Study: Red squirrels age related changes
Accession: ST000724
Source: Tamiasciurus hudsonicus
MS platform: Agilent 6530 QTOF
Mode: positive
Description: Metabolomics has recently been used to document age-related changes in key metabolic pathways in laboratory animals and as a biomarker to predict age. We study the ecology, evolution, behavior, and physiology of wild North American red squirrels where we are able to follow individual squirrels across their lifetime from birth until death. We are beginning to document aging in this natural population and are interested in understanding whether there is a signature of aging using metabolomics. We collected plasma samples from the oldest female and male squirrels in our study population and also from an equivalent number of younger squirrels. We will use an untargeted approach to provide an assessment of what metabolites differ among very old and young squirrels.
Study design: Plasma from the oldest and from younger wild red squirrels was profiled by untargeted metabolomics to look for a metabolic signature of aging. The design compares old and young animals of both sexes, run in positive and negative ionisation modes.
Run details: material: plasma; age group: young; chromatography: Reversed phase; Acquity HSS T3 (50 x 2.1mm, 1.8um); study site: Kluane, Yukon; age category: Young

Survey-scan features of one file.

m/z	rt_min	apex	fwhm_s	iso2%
110.009	0.51	6.5e5	3	14
125.987	0.51	5.2e5	3	1
151.035	0.51	2.7e5	3	15
84.960	0.51	1.6e5	3	1
223.989	0.51	4.2e4	3	-
239.967	0.51	3.9e4	3	-
167.013	0.51	3.4e4	3	-
198.940	0.51	3.3e4	3	17
214.918	0.51	3.1e4	3	-
147.114	0.52	3.6e4	2	-
288.923	0.54	2.6e4	3	-
226.952	0.55	3.6e5	3	-
90.977	0.55	1.5e5	3	-
158.964	0.55	1.1e5	3	-
430.915	0.55	7.2e4	2	-
362.927	0.55	6.4e4	2	-
498.903	0.55	4.0e4	2	-
566.889	0.55	3.8e4	2	-
242.926	0.55	3.7e4	3	-
294.940	0.55	2.0e4	3	-
216.924	0.57	1.0e5	2	-
218.921	0.57	3.2e4	2	-
206.894	0.58	2.2e4	3	-
296.066	0.60	2.6e4	2	-
280.092	0.60	5.9e4	2	-
151.122	0.65	2.2e5	2	-
257.125	0.65	1.7e5	2	-
193.132	0.65	1.5e5	2	-
76.057	0.65	5.5e4	2	-
176.082	0.65	2.6e4	4	-
61.023	0.65	4.8e5	2	-
121.051	0.65	5.1e4	3	-
136.027	0.65	4.7e4	2	-
249.133	0.65	2.4e4	3	-
181.009	0.65	2.1e4	3	-
132.056	0.66	4.5e5	3	2
154.037	0.66	6.8e4	3	-
178.982	0.66	6.0e4	3	-
263.174	0.67	1.0e5	3	-
324.094	0.67	2.0e4	3	-
116.050	0.68	4.7e5	2	-
365.086	0.68	2.7e5	3	3
130.100	0.68	1.1e5	3	-
70.048	0.68	9.3e4	3	-
230.074	0.68	8.3e4	2	-
252.056	0.68	4.8e4	2	-
138.031	0.68	4.2e4	2	-
120.080	0.68	3.2e4	3	-
204.101	0.68	2.6e4	2	-
144.080	0.68	2.6e4	3	-
527.143	0.68	2.1e4	3	-
423.046	0.68	2.1e4	3	37
146.096	0.69	1.6e6	2	-
128.086	0.69	3.0e4	2	-
160.110	0.69	2.9e4	3	-
289.191	0.69	2.2e4	2	-
148.081	0.70	3.8e4	2	-
263.183	0.72	1.2e5	3	-
159.000	0.73	2.9e4	2	-
236.986	0.74	1.1e5	3	-
429.015	0.74	4.4e4	3	5
450.997	0.74	4.3e4	3	5
216.008	0.74	3.7e4	3	-
665.009	0.74	2.4e4	3	-
472.980	0.74	2.0e4	3	-
162.101	0.75	4.7e4	2	-
147.064	0.75	2.1e4	3	-
315.078	0.80	4.1e4	6	-
135.002	0.81	5.0e4	7	-
160.130	0.82	3.3e4	4	-
293.097	0.83	9.4e4	6	-
286.120	0.85	4.7e4	5	6
130.049	0.85	1.4e5	4	-
148.097	0.85	2.8e4	10	-
152.036	0.86	9.0e4	3	-
140.067	0.89	3.2e4	8	-
118.086	0.90	1.0e6	5	1
72.081	0.90	7.8e5	5	-
204.122	0.92	5.1e4	4	-
139.051	0.94	4.1e4	5	-
130.087	0.95	3.7e5	5	2
84.082	0.95	3.3e4	5	-
204.063	0.96	3.3e4	10	-
233.010	0.97	2.0e4	4	-
305.208	0.99	2.4e4	5	3
150.059	1.00	8.4e5	6	5
133.033	1.00	1.4e5	6	-
104.054	1.00	7.7e4	6	5
160.097	1.00	4.8e4	4	-
128.108	1.00	4.0e4	10	-
182.083	1.00	5.9e5	19	-
291.229	1.03	1.9e5	8	2
146.119	1.04	2.5e6	7	1
215.018	1.05	2.6e5	5	2
125.022	1.05	3.7e4	4	-
236.999	1.05	2.3e4	6	-
129.019	1.05	2.5e4	4	-
318.121	1.06	2.7e4	12	-
137.048	1.10	4.0e5	8	-
159.028	1.10	6.7e4	22	-
295.069	1.11	2.7e4	5	2
139.054	1.19	2.9e4	8	-
130.054	1.22	7.1e4	5	-
129.055	1.23	1.4e5	10	-
153.040	1.29	7.1e4	7	-
160.099	1.29	3.0e4	12	-
218.138	1.31	6.1e4	5	2
229.154	1.33	3.1e4	16	-
182.080	1.34	1.5e6	6	1
165.054	1.34	2.5e5	6	-
136.075	1.34	1.1e5	6	-
204.062	1.34	3.6e4	7	-
132.102	1.53	4.4e6	15	1
86.097	1.53	2.0e6	16	-
307.045	1.53	2.2e4	13	11
291.070	1.54	9.1e4	27	-
154.084	1.54	4.4e4	15	-
559.152	1.62	1.5e5	21	5
218.139	1.66	6.3e4	6	-
131.075	1.72	9.7e4	6	-
296.197	1.76	4.7e4	6	2
186.112	1.80	2.1e4	7	-
144.066	1.81	3.4e4	4	-
445.184	1.81	2.4e4	12	5
153.065	1.84	8.0e4	12	-
293.244	1.84	2.8e4	4	-
284.099	1.87	4.5e4	6	-
152.057	1.87	2.1e4	6	-
137.046	1.88	1.4e6	7	-
269.089	1.88	6.3e5	6	2
537.170	1.88	3.9e5	5	5
262.165	2.02	2.4e4	6	-
144.065	2.22	2.8e4	4	-
209.092	2.24	2.4e5	9	5
192.066	2.24	6.3e4	9	2
322.123	2.31	6.8e4	5	7
173.078	2.32	3.2e4	10	-
153.066	2.32	2.4e4	4	-
188.033	2.51	5.3e4	9	-
120.048	2.56	1.0e6	9	-
149.025	2.56	4.4e4	8	-
131.016	2.56	2.8e4	9	-
166.051	2.57	5.1e6	9	1
331.131	2.58	5.0e4	6	-
146.083	2.58	3.1e4	10	-
876.227	2.58	2.4e4	5	23
232.154	2.85	4.3e4	7	-
247.025	2.90	2.3e4	4	6
485.091	2.94	2.4e4	7	6
180.063	3.05	6.7e4	5	-
158.081	3.05	3.7e4	5	-
202.144	3.08	4.3e4	7	-
166.084	3.31	7.1e4	7	-
144.102	3.31	4.2e4	7	-
220.118	3.39	1.1e5	5	2
242.100	3.39	9.2e4	6	-
461.210	3.39	2.5e4	4	5
157.084	3.53	4.1e4	6	-
311.161	3.59	6.7e4	7	-
667.199	3.61	3.7e4	4	28
446.130	3.63	8.4e4	9	5
270.098	3.64	3.8e4	10	-
205.098	3.67	4.5e6	8	19
188.071	3.67	1.9e6	8	-
189.071	3.67	5.8e5	8	1
409.188	3.67	2.5e5	6	36
159.091	3.67	2.8e4	8	20
146.061	3.67	2.3e4	8	-
227.080	3.68	6.0e4	8	19
139.073	3.84	1.0e5	5	-
157.083	3.90	5.6e4	6	-
270.098	3.92	4.0e4	6	-
220.120	3.96	3.2e5	4	1
158.082	4.04	2.8e4	10	-
304.104	4.10	5.8e4	14	-
159.029	4.10	2.1e4	15	-
309.059	4.11	5.3e5	9	3
306.051	4.11	3.4e4	10	-
244.154	4.15	3.8e4	7	-
247.145	4.20	2.1e5	7	2
187.094	4.23	6.5e4	5	-
236.128	4.27	2.1e4	5	-
293.064	4.36	3.7e4	10	-
157.084	4.47	4.5e4	5	2
147.057	4.48	6.6e4	5	-
114.092	4.59	5.5e5	5	1
227.176	4.59	1.5e5	4	1
249.157	4.59	8.2e4	5	-
136.073	4.60	2.6e5	6	1
246.170	4.67	5.6e4	6	-
414.104	4.72	3.5e4	6	5
261.145	4.72	2.7e4	9	-
202.048	4.93	3.8e5	9	-
180.066	4.93	3.8e5	8	-
105.034	4.93	1.0e5	9	-
381.106	4.93	2.3e4	8	-
270.097	4.99	2.0e4	5	-
138.055	5.01	3.9e4	5	-
275.139	5.15	2.6e4	5	36
295.129	5.18	5.9e4	11	3
125.986	5.27	2.7e4	71	-
263.127	5.36	5.1e4	5	6
261.133	5.36	4.4e4	4	-
121.051	5.47	1.0e6	10	-
139.061	5.47	9.6e5	10	1
455.157	5.67	2.9e4	5	6
194.084	5.77	1.2e5	7	2
216.066	5.77	9.0e4	7	1
323.077	5.77	2.6e4	9	4
76.042	5.77	3.1e4	7	-
160.134	6.50	8.0e4	5	1
171.100	6.53	2.7e4	7	-
251.103	6.61	5.6e4	7	3
197.115	6.79	1.4e5	5	1
216.063	7.03	2.3e4	4	-
349.185	7.16	2.5e4	4	4
196.095	7.33	5.4e4	6	-
174.113	7.33	4.4e4	7	2
125.988	7.73	3.7e4	159	-
141.960	7.78	2.1e4	158	-
208.097	7.88	5.6e4	5	-
230.079	7.88	4.5e4	6	-
227.089	7.92	2.7e4	5	5
319.075	8.01	2.3e4	6	-
393.209	8.07	2.6e4	4	4
414.102	8.09	2.2e4	6	5
269.089	8.10	3.5e4	6	-
247.107	8.11	6.3e4	6	2
197.079	8.46	5.5e4	6	-
157.086	8.46	2.4e4	6	-
285.149	8.66	1.8e5	6	4
267.139	8.66	1.1e5	5	-
343.155	8.66	5.0e4	5	6
265.123	8.66	2.4e4	6	-
329.139	8.67	6.7e5	5	3
715.275	8.67	4.6e5	4	10
283.134	8.67	3.5e5	5	-
311.129	8.67	3.0e5	5	-
369.132	8.67	1.9e5	6	-
364.176	8.67	1.0e5	6	-
712.263	8.67	4.2e4	5	-
239.143	8.67	4.0e4	6	-
269.137	8.74	3.1e4	5	-
437.236	8.87	2.6e4	4	5
331.155	9.08	7.3e4	5	3
303.160	9.08	4.8e4	5	-
371.148	9.08	3.1e4	4	-
481.262	9.58	2.6e4	4	5
232.096	9.78	2.2e4	5	-
166.086	9.84	3.2e4	5	-
186.149	10.04	2.1e4	5	-
525.289	10.22	2.2e4	4	6
185.115	10.24	1.5e5	5	1
163.133	10.24	4.8e4	5	-
197.079	10.28	3.8e4	5	-
220.137	10.29	3.5e4	5	-
497.143	10.71	2.6e4	5	9
171.102	10.94	1.5e5	6	1
185.117	10.94	4.0e4	6	-
211.095	10.95	3.7e5	7	1
125.096	10.95	2.4e4	6	-
189.112	10.95	2.7e4	7	3
338.163	11.06	2.1e4	4	-
223.095	11.14	2.6e4	7	-
227.126	11.26	2.7e4	8	-
217.048	11.31	2.3e4	5	-
360.177	11.55	3.6e4	4	-
382.190	11.99	5.3e4	4	-
379.711	11.99	2.5e4	4	-
223.095	12.32	3.4e4	6	-
251.132	12.33	2.1e4	5	-
404.203	12.40	6.3e4	4	-
401.724	12.40	3.7e4	4	-
188.165	12.45	2.6e4	5	2
195.100	12.45	2.2e4	6	-
426.215	12.78	6.7e4	4	-
423.737	12.78	4.6e4	4	-
404.232	12.78	2.3e4	4	-
415.224	12.78	2.0e4	4	-
215.105	12.86	2.1e4	5	-
448.229	13.13	6.1e4	4	-
445.750	13.13	4.4e4	4	-
426.246	13.13	2.4e4	4	-
225.110	13.17	5.9e4	5	-
185.117	13.17	2.7e4	5	-
314.233	13.18	3.9e4	5	-
409.184	13.18	3.7e4	5	-
470.242	13.46	5.3e4	5	-
467.763	13.46	4.2e4	4	-
567.301	13.51	2.6e4	13	-
133.065	13.72	2.0e4	6	-
209.115	13.75	4.1e4	5	-
187.133	13.76	2.4e4	5	-
492.254	13.76	3.6e4	4	-
489.776	13.76	3.1e4	4	-
589.315	13.79	3.8e4	16	-
586.832	13.79	2.2e4	14	-
225.111	13.92	7.2e4	5	2
185.118	13.92	3.2e4	5	-
608.845	14.01	3.5e4	14	-
611.331	14.01	5.7e4	18	-
363.218	14.04	1.9e5	5	7
385.199	14.04	5.1e4	6	11
514.267	14.05	2.7e4	5	-
511.789	14.05	2.3e4	4	-
630.859	14.22	4.3e4	15	-
633.342	14.24	6.9e4	13	-
248.169	14.37	8.1e4	5	6
444.564	14.41	3.0e4	13	-
652.872	14.43	5.1e4	13	-
442.908	14.44	2.3e4	12	-
655.360	14.45	8.1e4	19	-
677.373	14.63	8.7e4	19	-
459.240	14.63	4.0e4	14	-
457.584	14.63	3.4e4	13	-
674.885	14.65	5.4e4	14	-
358.260	14.78	3.1e4	5	4
213.147	14.80	2.3e4	8	-
473.915	14.81	5.0e4	14	-
472.260	14.82	4.4e4	14	-
699.387	14.83	8.9e4	18	-
696.898	14.84	5.4e4	13	-
192.139	14.85	6.2e4	5	-
718.911	15.00	5.0e4	14	-
488.591	15.01	5.9e4	14	-
486.936	15.01	5.7e4	14	-
721.400	15.02	7.9e4	18	-
722.402	15.03	2.7e4	18	-
239.126	15.09	2.5e4	5	-
233.152	15.13	2.2e4	5	-
499.959	15.16	2.0e4	13	-
501.611	15.17	6.2e4	14	-
503.267	15.17	6.2e4	15	-
481.278	15.17	2.2e4	19	-
743.412	15.18	7.5e4	16	-
740.924	15.18	4.8e4	13	-
213.149	15.21	1.9e5	5	1
253.142	15.22	3.5e5	5	2
155.571	15.22	4.2e4	6	-
231.159	15.22	2.9e4	5	-
315.113	15.22	2.0e4	6	-
516.287	15.34	6.7e4	14	-
765.424	15.34	5.8e4	16	-
495.954	15.34	2.6e4	21	-
762.937	15.35	3.6e4	14	-
514.633	15.35	2.3e4	13	-
517.942	15.36	6.9e4	15	-
510.630	15.48	3.0e4	20	-
532.618	15.50	6.7e4	14	-
530.962	15.51	6.5e4	14	-
787.437	15.51	4.5e4	16	-
784.949	15.51	2.7e4	14	-
529.308	15.51	2.2e4	13	-
547.293	15.64	6.2e4	15	-
809.449	15.64	3.5e4	16	-
525.305	15.64	3.2e4	20	-
545.637	15.65	6.3e4	14	-
543.984	15.66	2.0e4	13	-
806.963	15.67	2.1e4	13	-
179.107	15.72	4.1e4	5	-
337.238	15.72	2.1e4	5	-
539.981	15.78	3.0e4	20	-
560.313	15.79	5.6e4	14	-
561.969	15.79	5.4e4	16	-
831.461	15.80	2.6e4	19	-
274.184	15.93	4.7e4	5	6
576.644	15.93	4.5e4	19	-
574.988	15.94	4.6e4	14	-
554.656	15.94	2.7e4	19	-
244.191	16.00	7.3e4	5	2
226.180	16.00	5.3e4	5	-
266.173	16.01	8.4e4	5	2
591.319	16.07	3.5e4	21	-
589.663	16.07	3.5e4	20	-
569.331	16.07	2.3e4	21	-
605.995	16.20	2.5e4	21	-
604.338	16.21	2.7e4	20	-
228.196	16.31	4.1e4	6	-
282.205	16.31	3.5e4	6	-
141.959	16.48	4.1e4	653	-
409.164	16.63	3.4e4	5	6
323.184	16.71	3.4e4	5	5
263.128	16.76	3.2e4	5	-
401.248	16.77	2.1e4	5	9
175.112	16.83	2.0e4	5	-
353.230	16.96	3.3e4	7	-
367.174	17.01	6.4e4	5	-
267.158	17.10	1.6e5	5	-
227.164	17.10	2.6e4	5	-
309.204	17.12	2.1e4	5	8
325.200	17.24	3.3e4	5	7
276.200	17.26	4.4e4	5	7
300.200	17.46	1.2e5	5	6
333.170	17.47	2.3e4	5	-
195.102	17.54	2.4e5	5	1
167.070	17.54	2.9e4	5	-
386.291	17.61	6.9e4	5	4
390.286	17.63	2.2e4	5	-
311.220	17.64	3.6e4	5	4
271.227	17.64	2.0e4	5	-
